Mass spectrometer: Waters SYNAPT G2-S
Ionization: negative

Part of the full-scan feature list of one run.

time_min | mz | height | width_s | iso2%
0.17 | 444.868 | 5.4e2 | 25 | -
0.31 | 460.839 | 4.9e2 | 11 | -
0.34 | 254.917 | 5.5e2 | 20 | -
0.54 | 654.841 | 5.0e2 | 13 | -
0.59 | 186.930 | 4.4e2 | 23 | -
0.60 | 456.898 | 5.8e2 | 20 | -
0.60 | 512.852 | 4.6e2 | 9 | -
0.64 | 184.877 | 1.3e3 | 4 | -
0.64 | 156.896 | 5.5e2 | 5 | -
0.64 | 279.857 | 4.9e2 | 9 | -
0.65 | 241.012 | 4.2e3 | 5 | -
0.65 | 303.002 | 3.0e3 | 4 | -
0.65 | 280.021 | 2.4e3 | 4 | -
0.65 | 92.928 | 1.0e3 | 3 | -
0.65 | 219.845 | 1.0e3 | 4 | -
0.67 | 258.039 | 3.5e3 | 5 | -
0.67 | 335.074 | 1.9e3 | 6 | -
0.67 | 144.870 | 1.5e3 | 4 | -
0.67 | 365.001 | 1.4e3 | 4 | -
0.67 | 146.867 | 1.4e3 | 4 | -
0.67 | 358.007 | 1.3e3 | 4 | -
0.67 | 230.849 | 7.1e2 | 4 | -
0.69 | 171.006 | 4.5e3 | 5 | -
0.69 | 317.055 | 4.2e3 | 5 | -
0.69 | 221.835 | 3.5e3 | 3 | -
0.69 | 96.970 | 2.3e3 | 5 | -
0.69 | 211.001 | 2.0e3 | 6 | -
0.69 | 462.091 | 1.7e3 | 5 | -
0.69 | 223.832 | 1.5e3 | 4 | -
0.69 | 333.931 | 1.2e3 | 3 | -
0.69 | 257.818 | 8.0e2 | 4 | -
0.71 | 407.096 | 4.1e3 | 5 | -
0.71 | 282.029 | 4.1e3 | 4 | -
0.71 | 78.959 | 3.7e3 | 5 | -
0.71 | 164.836 | 3.3e3 | 5 | -
0.71 | 287.055 | 2.3e3 | 3 | -
0.71 | 835.281 | 1.3e3 | 4 | -
0.71 | 229.012 | 9.2e2 | 5 | -
0.71 | 272.053 | 6.2e2 | 3 | -
0.71 | 239.034 | 6.0e2 | 3 | -
